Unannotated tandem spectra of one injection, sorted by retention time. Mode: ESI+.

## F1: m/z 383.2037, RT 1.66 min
         m/z       I(rel)
-------------------------
    340.1500          122
    317.1413          132
    297.1034          128
    293.0803          128
    257.0571          166
    239.0372          155
    226.1134          126
    225.1079          537
    224.1017          124
    223.0942          688
    221.1130          143
    221.0762          201
    209.0762          117
    199.1012          126
    198.0730          117
    183.0994         1000
    181.0463          122
     84.0525          151

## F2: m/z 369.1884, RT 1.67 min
         m/z       I(rel)
-------------------------
    367.2260          302
    367.1879          224
    359.2351          199
    339.1241          235
    336.0886          235
    283.0824          217
    272.1156          302
    227.0231          235
    211.0258          242
    209.0770         1000
    207.1392          256
    197.0781          199
    187.0826          256
    183.0993          548
    162.0603          260
    137.0938          249
    111.0435          246
     92.0614          228

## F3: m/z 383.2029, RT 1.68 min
         m/z       I(rel)
-------------------------
    320.1150          162
    295.1976          175
    294.1874          162
    282.1031          167
    225.1108          618
    224.0929          210
    223.0921          250
    221.0837          218
    213.1123          195
    210.0824          190
    209.0808          180
    207.0762          160
    206.0647          198
    199.0955          185
    197.0825          170
    183.0989         1000
    181.0864          230
    149.0696          157

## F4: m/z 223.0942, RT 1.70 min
         m/z       I(rel)
-------------------------
    223.0954         1000
    207.1449          176
    206.1104          176
    198.9666          176
    198.1429          167
    197.0307          161
    189.0866          153
    184.0764          201
    183.0997          334
    182.0750          161
    179.0882          161
    159.0650          161
    153.0943          258
    145.0508          201
    141.9595          241
    123.0832          198
    107.0843          156
     99.0448          156

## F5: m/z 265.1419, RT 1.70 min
         m/z       I(rel)
-------------------------
    265.1435         1000
    261.1051          265
    257.0667          274
    231.2060          265
    227.0052          257
    213.1190          296
    205.1207          265
    201.0979          274
    192.0754          257
    191.0710          270
    186.0724          300
    168.1114          257
    165.0911          383
    161.0873          313
    143.0702          283
    135.0415          274
    126.0437          326
    109.1037          287

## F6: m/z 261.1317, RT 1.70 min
         m/z       I(rel)
-------------------------
    261.1310         1000
    256.9551          129
    246.9364          121
    242.1673          148
    239.0428          137
    227.1610          123
    215.0301          117
    209.1503          119
    206.1218          123
    188.0164          117
    180.0868          140
    172.0967          181
    145.1096          125
    143.1044          262
    117.1010          117
    114.0914          125
     95.0825          146
     95.0568          135

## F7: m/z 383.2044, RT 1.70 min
         m/z       I(rel)
-------------------------
    342.1734          223
    295.1021          213
    264.0916          216
    244.0613          262
    227.1070          199
    225.1075          674
    225.0743          272
    223.1546          246
    223.1353          216
    223.0936         1000
    222.0779          332
    212.0928          219
    205.0833          219
    197.0809          223
    195.1035          289
    183.0976          900
    182.0844          199
    181.0876          213

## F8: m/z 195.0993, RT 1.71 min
         m/z       I(rel)
-------------------------
    195.0960         1000
    188.9253          307
    180.9634          319
    179.0719          325
    171.0394          391
    168.0650          289
    164.0375          391
    157.0579          379
    154.1243          283
    150.0519          289
    142.0424          331
    137.0543          331
    136.0715          644
    134.0591          385
    133.1032          403
    125.0652          361
    118.0430          446
    112.0745          385

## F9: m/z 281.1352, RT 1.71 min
         m/z       I(rel)
-------------------------
    281.1358         1000
    263.2329          311
    263.1232          242
    241.1073          222
    235.9673          232
    230.0919          246
    225.1160          259
    223.0922          393
    221.0932          242
    203.0677          263
    199.2078          232
    189.0401          242
    183.0800          263
    181.0544          229
    159.0550          218
    153.1632          225
    149.0238          229
    127.0742          218

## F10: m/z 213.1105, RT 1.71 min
         m/z       I(rel)
-------------------------
    213.1098         1000
    198.0618          376
    197.1144          629
    196.1053          353
    183.0743          429
    181.0865          353
    167.1050          329
    164.0786          347
    161.0621          412
    154.0724          471
    153.0549          335
    130.0837          329
    127.0047          359
    123.0457          388
    111.0477          359
    109.0659          429
     99.0468          335
     95.0476          335

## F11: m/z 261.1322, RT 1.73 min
         m/z       I(rel)
-------------------------
    261.1315         1000
    243.0333          188
    228.0848          121
    227.1340          160
    221.0687          112
    219.0750          114
    207.1363          163
    193.0244          115
    189.1248          114
    186.0778          149
    179.0828          124
    176.1102          130
    165.0502          112
    161.0570          112
    143.1043          174
    121.0973          117
    118.0862          128
    109.0995          121

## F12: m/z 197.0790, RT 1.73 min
         m/z       I(rel)
-------------------------
    197.0801         1000
    187.0484          390
    181.1239          216
    181.0837          546
    153.1337          225
    151.0754          305
    151.0342          267
    140.0462          229
    137.0636          284
    137.0193          229
    135.0830          242
    134.1051          246
    115.0447          225
    109.1004          288
    106.9917          263
     95.0447          225
     93.0713          254
     81.0755          233

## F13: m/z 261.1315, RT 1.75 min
         m/z       I(rel)
-------------------------
    261.1312         1000
    245.0678          159
    229.1458           85
    225.0115           85
    217.0755           82
    207.1403           91
    195.0986           85
    195.0042          100
    194.0919          105
    183.1019           87
    181.0837          108
    171.0835          100
    169.0457          105
    167.0381           85
    143.1063           88
    139.0725           91
    115.0703           91
     98.9794           94

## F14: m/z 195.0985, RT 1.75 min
         m/z       I(rel)
-------------------------
    195.1012         1000
    185.0861          604
    184.0331          651
    176.0784          802
    175.0721          651
    168.0734          566
    163.0563          585
    161.0797          557
    153.1016          623
    149.0963          557
    146.0460          660
    137.0588          557
    135.1130          594
    126.9486          576
    114.0914          594
    107.0472          896
    100.0345          717
     98.9814          651

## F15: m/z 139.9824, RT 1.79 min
         m/z       I(rel)
-------------------------
    139.9802         1000
    126.0453          301
    122.9707          291
    121.9753          337
    121.0317          373
    117.0295          347
    111.0833          275
    108.0307          337
    102.9688          337
     98.9557          286
     97.9910          383
     97.0657          811
     97.0232          296
     96.0894          265
     95.0883          265
     95.0510          260
     91.0323          337
     80.9503          281

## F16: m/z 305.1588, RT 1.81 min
         m/z       I(rel)
-------------------------
    305.1552         1000
    303.1167          137
    303.0829          150
    285.1332          143
    277.1431          141
    264.1465          156
    250.1868          161
    238.0791          322
    227.1729          161
    220.0664          218
    206.1075          170
    170.0736          148
    169.0454          247
    143.1130          141
    137.0566          231
    121.0645          137
    114.0907          143
    107.0732          154

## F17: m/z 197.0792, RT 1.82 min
         m/z       I(rel)
-------------------------
    197.0788         1000
    195.0475          254
    181.0882          500
    180.0392          284
    179.1058          415
    168.0676          220
    167.0356          233
    163.0742          225
    159.1778          216
    155.0698          216
    153.0869          267
    151.0724          250
    151.0388          428
    150.1225          229
    138.0943          259
    106.9917          313
     99.0448          233
     95.0493          263

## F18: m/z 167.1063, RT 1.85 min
         m/z       I(rel)
-------------------------
    167.1082         1000
    151.0789          306
    149.9647          311
    149.1014          395
    149.0592          622
    149.0290          328
    147.0473          339
    146.0399          317
    141.0844          311
    126.0610          300
    125.9828          300
    125.9583          461
    125.0936          639
    123.9604          344
    123.0817          333
    120.0827          444
    109.0618          311
     99.0448          361

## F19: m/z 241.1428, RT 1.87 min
         m/z       I(rel)
-------------------------
    225.0354          492
    223.0916          524
    220.1001          516
    201.1965          703
    196.0941          492
    186.0614          578
    181.1292          508
    181.0516          609
    178.1369          492
    171.1044          594
    163.1148          516
    139.1124          531
    127.0383          484
    121.1000         1000
    109.0621          469
    107.0513          524
     99.0453          742
     97.0368          594

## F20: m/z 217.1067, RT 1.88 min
         m/z       I(rel)
-------------------------
    217.1039         1000
    201.1140          363
    200.1685          446
    199.0590          382
    186.0750          357
    183.0998          904
    176.9263          382
    166.0990          535
    158.0835          427
    157.1550          376
    153.0967          458
    142.0423          490
    141.0905          682
    138.1036          433
    124.9962          452
    122.0311          388
    109.1037          376
    107.0883          414

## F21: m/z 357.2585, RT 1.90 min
         m/z       I(rel)
-------------------------
    357.2623         1000
    355.2815          570
    324.1577          262
    275.0453          250
    253.0121          262
    201.0104          242
    199.1432          281
    195.0931          242
    183.0991          406
    182.0803          301
    181.0820          379
    181.0596          250
    173.0891          363
    170.0891          258
    157.1102          344
    157.0454          293
    153.1139          316
    133.0618          316

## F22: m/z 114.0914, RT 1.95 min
         m/z       I(rel)
-------------------------
    114.0908         1000
     97.0652          235

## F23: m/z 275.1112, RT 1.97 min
         m/z       I(rel)
-------------------------
    275.1089         1000
    257.2644           73
    241.1431           88
    241.1104           90
    234.1598           66
    228.1629           59
    219.0927           59
    217.1343           53
    217.1041           58
    214.1506           61
    207.0105           78
    206.0876           67
    200.1152           64
    194.0699           75
    164.1066           60
    153.0525           57
    149.0211           52
    116.0749           60

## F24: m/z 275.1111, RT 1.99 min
         m/z       I(rel)
-------------------------
    275.1101         1000
    241.1548          155
    236.0742          100
    235.0947          204
    220.1445          126
    214.1913          110
    212.0928          114
    199.0591          103
    192.2160          101
    175.0787          160
    165.0554          109
    163.0666          123
    155.0686          118
    149.0017          104
    147.0835          104
    129.0382          110
    108.0307          117
     97.0682           98

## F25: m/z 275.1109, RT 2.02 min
         m/z       I(rel)
-------------------------
    275.1093         1000
    257.2498          570
    257.1494          341
    243.1054          308
    239.0617          294
    235.0909          439
    214.0806          327
    211.0805          374
    202.0857          299
    200.0644          448
    190.0691          332
    188.0381          290
    184.1329          453
    179.1067          285
    175.1116          285
    167.1152          308
    137.0216          308
    125.0984          425

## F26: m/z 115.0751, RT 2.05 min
         m/z       I(rel)
-------------------------
    115.0738         1000
     98.0677          139
     97.0975          125
     97.0640          753
     87.0497          125

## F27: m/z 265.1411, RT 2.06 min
         m/z       I(rel)
-------------------------
    265.1417         1000
    249.1476          302
    249.1091          237
    243.0899          199
    219.1513          203
    209.1123          203
    208.0471          209
    197.0892          290
    179.0401          215
    175.1273          215
    173.0132          193
    159.0821          196
    151.0813          240
    145.0506          199
    139.0725          212
    135.0668          268
    123.0456          221
    119.0473          215

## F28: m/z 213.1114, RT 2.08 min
         m/z       I(rel)
-------------------------
    213.1089         1000
    201.0695          296
    199.0589          253
    197.1130          261
    196.1413          241
    195.1402          253
    195.1030          356
    177.1643          277
    177.0918          391
    163.0356          237
    159.0849          245
    156.0776          237
    143.9990          265
    135.0575          277
    130.0909          261
    123.0787          233
    111.0790          253
    109.0669          522

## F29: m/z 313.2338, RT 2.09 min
         m/z       I(rel)
-------------------------
    313.2345         1000
    311.1297          161
    277.2157          185
    269.0674          172
    251.1484          174
    215.1786          161
    209.0375          167
    193.0546          177
    184.1328          185
    183.1022          187
    170.9821          164
    147.0713          187
    137.0984          182
    123.0809          203
     99.0407          159
     95.0824          190
     95.0495          177
     83.0493          169

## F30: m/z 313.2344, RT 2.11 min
         m/z       I(rel)
-------------------------
    313.2336         1000
    311.2489          234
    311.1475          275
    297.1577          513
    294.0952          231
    293.1379          225
    279.1356          437
    228.0936          206
    227.0619          212
    204.0688          212
    197.0807          206
    185.1161          193
    158.0635          234
    149.0598          199
    127.1144          240
    126.0542          196
     99.0433          193
     85.0689          231

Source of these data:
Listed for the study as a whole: Homo sapiens, environmental samples
MS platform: maXis
Preparation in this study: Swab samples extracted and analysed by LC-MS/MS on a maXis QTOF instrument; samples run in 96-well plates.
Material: house floor surface
Dataset: Amazon skin and environmental samples
Tags: Amazon, skin, environment
